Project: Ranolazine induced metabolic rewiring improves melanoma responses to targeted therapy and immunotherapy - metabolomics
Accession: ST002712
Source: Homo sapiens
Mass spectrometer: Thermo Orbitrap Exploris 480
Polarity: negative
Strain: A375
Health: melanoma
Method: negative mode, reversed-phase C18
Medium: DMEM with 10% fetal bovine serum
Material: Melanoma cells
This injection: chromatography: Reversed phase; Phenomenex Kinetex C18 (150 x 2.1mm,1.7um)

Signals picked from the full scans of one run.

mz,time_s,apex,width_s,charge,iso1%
669.957,46,2.2e5,4,-,-
870.941,46,1.9e5,4,1,81
837.956,46,1.9e5,3,-,-
822.961,46,1.9e5,6,-,-
707.944,46,1.6e5,4,-,-
385.008,46,1.5e5,2,-,-
952.944,46,1.5e5,2,-,-
100.010,46,1.4e5,3,-,-
479.978,46,1.4e5,6,-,-
898.934,46,1.3e5,4,-,-
73.000,46,8.0e4,3,-,-
627.976,47,5.5e5,3,-,-
442.993,47,5.1e5,6,-,-
668.977,47,4.4e5,3,1,29
546.962,47,4.0e5,9,-,-
649.989,47,3.8e5,4,-,-
524.996,47,3.2e5,6,-,-
673.950,47,3.0e5,4,1,58
493.994,47,3.0e5,6,-,-
606.971,47,2.6e5,3,-,-
966.960,47,2.4e5,4,-,-
428.977,47,2.3e5,8,-,-
599.962,47,2.3e5,5,-,-
676.964,47,2.3e5,2,-,-
635.962,47,2.1e5,3,-,-
710.480,47,2.1e5,3,-,-
860.995,47,2.0e5,6,-,-
816.930,47,2.0e5,4,-,-
803.961,47,1.9e5,3,-,-
688.973,47,1.8e5,3,-,-
789.947,47,1.6e5,4,-,-
662.471,47,1.6e5,4,2,54
703.950,47,1.5e5,3,-,-
688.944,47,1.5e5,3,-,-
662.949,47,1.4e5,5,-,-
650.968,47,1.3e5,4,-,-
565.951,47,1.3e5,2,-,-
822.983,47,1.1e5,2,-,-
740.480,47,9.0e4,3,-,-
732.015,47,8.6e4,1,-,-
389.988,47,7.7e4,2,-,-
762.961,47,6.0e5,4,1,30
227.401,47,5.2e5,2,-,-
672.971,47,4.4e5,6,-,-
576.952,47,3.9e5,5,-,-
620.966,47,3.8e5,4,2,41
658.955,47,3.5e5,6,-,-
630.960,47,2.6e5,8,-,-
545.973,47,2.4e5,3,-,-
538.964,47,2.3e5,4,-,-
346.974,47,2.1e5,7,-,-
818.968,47,2.0e5,3,-,-
755.953,47,2.0e5,4,-,-
510.980,47,1.9e5,5,-,-
833.963,47,1.6e5,3,-,-
860.938,47,1.5e5,4,-,-
628.477,47,1.4e5,3,-,-
942.941,47,1.3e5,5,-,-
900.930,47,1.3e5,3,-,-
823.939,47,1.2e5,2,-,-
749.947,47,1.2e5,3,-,-
641.943,47,1.1e5,2,-,-
756.933,47,1.0e5,4,-,-
586.974,47,4.3e5,3,1,44
682.974,47,3.8e5,6,-,-
884.956,47,3.2e5,5,1,48
702.969,47,2.9e5,5,-,-
721.959,47,2.3e5,2,-,-
639.956,47,2.2e5,4,-,-
572.959,47,2.0e5,4,-,-
587.953,47,1.7e5,4,-,-
818.927,47,1.4e5,2,-,-
950.928,47,1.3e5,5,-,-
763.941,47,1.3e5,2,-,-
693.946,47,1.3e5,2,-,-
826.915,47,1.2e5,3,-,-
277.995,47,8.9e4,1,-,-
600.971,47,5.3e5,7,-,-
579.966,47,3.7e5,4,-,-
720.950,47,2.4e5,6,-,-
565.969,47,1.8e5,3,-,-
182.013,47,1.7e5,11,-,-
820.919,47,1.2e5,2,-,-
919.959,47,1.2e5,3,-,-
621.947,47,1.0e5,1,-,-
801.928,47,9.9e4,3,-,-
928.925,47,9.7e4,2,-,-
764.920,47,9.0e4,5,-,-
844.964,48,4.9e5,4,-,-
346.019,48,4.2e5,7,-,-
508.964,48,4.1e5,6,-,-
868.925,48,2.5e5,3,-,-
494.949,48,2.4e5,9,-,-
548.957,48,2.3e5,7,-,-
640.964,48,2.2e5,3,-,-
696.932,48,1.9e5,6,-,-
936.912,48,1.8e5,3,-,-
854.909,48,1.7e5,3,-,-
722.939,48,1.6e5,2,-,-
685.931,48,1.5e5,4,1,69
546.980,48,1.4e5,4,-,-
611.943,48,1.3e5,5,-,-
849.937,48,1.3e5,3,-,-
902.921,48,1.3e5,4,-,-
200.955,48,1.2e5,3,-,-
591.971,48,1.1e5,3,-,-
734.948,48,1.1e5,2,-,-
546.474,48,1.0e5,2,-,-
738.915,48,8.5e4,2,-,-
666.942,48,4.8e5,6,-,-
227.399,48,4.3e5,2,-,-
625.940,48,2.4e5,2,-,-
633.956,48,2.2e5,5,-,-
786.922,48,2.0e5,5,-,-
681.937,48,1.9e5,4,1,55
534.941,48,1.7e5,8,-,-
660.932,48,1.5e5,3,-,-
165.028,48,1.5e5,5,-,-
654.921,48,1.4e5,2,-,-
614.928,48,1.4e5,6,-,-
606.941,48,1.3e5,2,-,-
726.934,48,1.3e5,2,-,-
618.951,48,1.2e5,2,-,-
736.924,48,1.2e5,3,-,-
644.929,48,1.1e5,3,-,-
667.444,48,1.0e5,2,-,-
610.935,48,8.2e4,3,-,-
171.028,48,7.2e4,2,-,-
748.945,48,4.2e5,5,-,-
802.953,48,2.6e5,5,-,-
558.961,48,2.3e5,5,-,-
788.938,48,1.8e5,5,-,-
551.953,48,1.5e5,2,-,-
682.916,48,1.5e5,3,-,-
536.933,48,9.5e4,4,-,-
603.928,48,7.6e4,4,-,-
706.935,48,1.4e5,4,-,-
698.948,48,1.4e5,4,-,-
497.963,48,1.1e5,2,-,-
674.929,48,9.2e4,4,-,-
574.908,48,6.1e4,4,-,-
104.954,48,6.1e4,7,-,-
426.961,49,2.9e5,8,-,-
638.947,49,2.5e5,6,-,-
591.947,49,1.6e5,5,-,-
772.906,49,1.5e5,5,-,-
744.912,49,1.5e5,3,-,-
678.923,49,1.3e5,3,-,-
570.942,49,9.0e4,3,-,-
676.906,49,6.4e4,2,-,-
598.955,49,5.1e5,6,-,-
616.945,49,1.7e5,5,-,-
247.985,49,1.3e5,10,-,-
179.056,49,1.2e5,4,-,-
543.937,49,8.9e4,2,-,-
802.897,49,8.5e4,2,-,-
651.937,49,8.2e4,2,-,-
739.920,49,7.3e4,2,-,-
426.935,49,7.2e4,5,-,-
596.920,49,7.1e4,4,-,-
698.918,49,5.6e4,2,-,-
892.885,49,5.1e4,3,-,-
142.996,49,1.6e5,12,-,-
652.927,49,1.4e5,4,-,-
734.930,49,1.2e5,4,-,-
600.913,50,1.1e5,6,-,-
730.896,50,1.1e5,4,-,-
452.938,50,1.0e5,9,-,-
812.898,50,7.3e4,4,-,-
509.944,50,7.0e4,3,-,-
788.880,50,6.9e4,4,-,-
145.051,50,5.7e4,2,-,-
464.959,50,3.2e5,10,-,-
624.932,50,2.2e5,6,-,-
586.955,50,1.8e5,9,-,-
796.869,50,9.7e4,4,-,-
637.922,50,8.6e4,4,-,-
529.940,50,8.2e4,2,-,-
840.893,50,5.9e4,5,-,-
490.936,50,5.7e4,17,-,-
262.955,50,2.8e5,9,-,-
542.929,50,2.1e5,7,-,-
422.949,50,1.9e5,8,-,-
622.916,50,1.7e5,5,1,43
608.901,50,1.6e5,5,-,-
412.946,50,1.5e5,9,-,-
152.978,50,1.4e5,18,-,-
508.938,50,8.0e4,4,-,-
692.919,50,6.5e4,5,-,-
638.889,50,6.4e4,3,-,-
615.908,50,6.4e4,2,-,-
672.912,50,5.8e4,2,-,-
555.918,50,5.4e4,4,-,-
571.920,50,5.4e4,1,-,-
518.967,50,5.6e5,7,1,10
436.964,50,4.8e5,10,-,-
434.949,50,4.6e5,7,-,-
516.952,50,4.2e5,6,-,-
584.939,50,4.0e5,7,1,19
352.945,50,3.9e5,9,-,-
